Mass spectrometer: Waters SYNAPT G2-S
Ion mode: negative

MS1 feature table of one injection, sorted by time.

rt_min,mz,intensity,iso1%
2.55,464.998,4.6e2,-
2.55,261.042,4.1e2,-
2.55,275.002,3.3e2,-
2.55,218.977,3.1e2,-
2.55,167.035,3.0e2,-
2.55,318.101,3.0e2,-
2.55,245.194,2.8e2,-
2.55,1006.105,2.6e2,-
2.55,260.989,2.6e2,-
2.55,246.481,2.5e2,-
2.55,494.035,2.2e2,-
2.55,739.097,2.1e2,-
2.55,427.018,1.9e2,-
2.57,245.542,1.4e3,-
2.57,245.227,7.6e2,-
2.57,245.490,7.3e2,-
2.57,245.284,5.8e2,-
2.57,106.042,4.4e2,-
2.57,537.093,3.9e2,-
2.57,213.075,3.8e2,-
2.57,244.978,2.7e2,-
2.57,756.078,2.6e2,-
2.57,1022.085,2.4e2,-
2.57,369.067,2.1e2,-
2.57,1063.188,1.4e2,-
2.60,626.082,1.6e3,24
2.60,529.988,1.2e3,-
2.60,353.033,8.1e2,-
2.60,245.377,5.9e2,-
2.60,464.993,5.5e2,36
2.60,395.029,5.5e2,-
2.60,626.947,5.2e2,-
2.60,245.185,4.2e2,-
2.60,395.891,4.2e2,-
2.60,772.112,3.8e2,-
2.60,450.026,3.6e2,-
2.60,1017.142,3.2e2,55
2.60,1029.176,2.1e2,-
2.60,263.002,2.1e2,-
2.60,1045.165,1.7e2,-
2.60,510.015,1.5e2,-
2.62,162.056,1.6e3,-
2.62,245.520,1.2e3,-
2.62,325.972,1.0e3,-
2.62,245.532,1.0e3,-
2.62,741.989,6.6e2,-
2.62,1006.091,4.4e2,45
2.62,201.023,3.8e2,-
2.62,782.017,3.7e2,-
2.62,984.116,3.4e2,-
2.62,292.121,3.0e2,-
2.62,797.989,2.4e2,65
2.62,332.115,2.3e2,-
2.62,743.990,1.5e2,-
2.63,293.016,1.8e3,19
2.63,536.090,1.3e3,-
2.63,411.075,1.3e3,-
2.63,245.119,4.8e2,-
2.63,346.951,4.2e2,-
2.63,245.608,4.0e2,-
2.63,363.129,3.2e2,-
2.63,245.162,3.1e2,-
2.63,777.007,2.9e2,-
2.63,1022.073,2.6e2,-
2.63,246.449,2.4e2,-
2.63,459.020,2.2e2,-
2.63,351.017,2.1e2,-
2.63,1078.176,1.6e2,-
2.65,328.965,1.0e3,-
2.65,245.442,9.6e2,-
2.65,201.112,6.3e2,-
2.65,627.087,6.2e2,-
2.65,245.593,4.5e2,-
2.65,381.015,4.2e2,-
2.65,1035.135,3.6e2,-
2.65,344.937,3.2e2,-
2.65,400.169,3.0e2,-
2.65,475.053,2.7e2,-
2.65,546.950,2.6e2,-
2.65,343.141,1.8e2,-
2.67,405.213,1.4e3,-
2.67,179.882,1.0e3,-
2.67,1003.139,4.4e2,-
2.67,1036.164,4.0e2,-
2.67,669.204,3.9e2,-
2.67,645.184,3.2e2,-
2.67,245.629,2.6e2,-
2.67,264.089,1.8e2,-
2.68,495.976,1.3e3,-
2.68,215.092,8.3e2,-
2.68,397.151,6.0e2,-
2.68,245.134,5.9e2,44
2.68,245.585,4.6e2,-
2.68,396.897,2.0e2,-
2.68,232.976,1.9e2,-
2.68,783.022,1.7e2,-
2.70,227.128,1.7e3,-
2.70,495.972,1.3e3,-
2.70,416.191,8.2e2,-
2.70,241.108,6.0e2,-
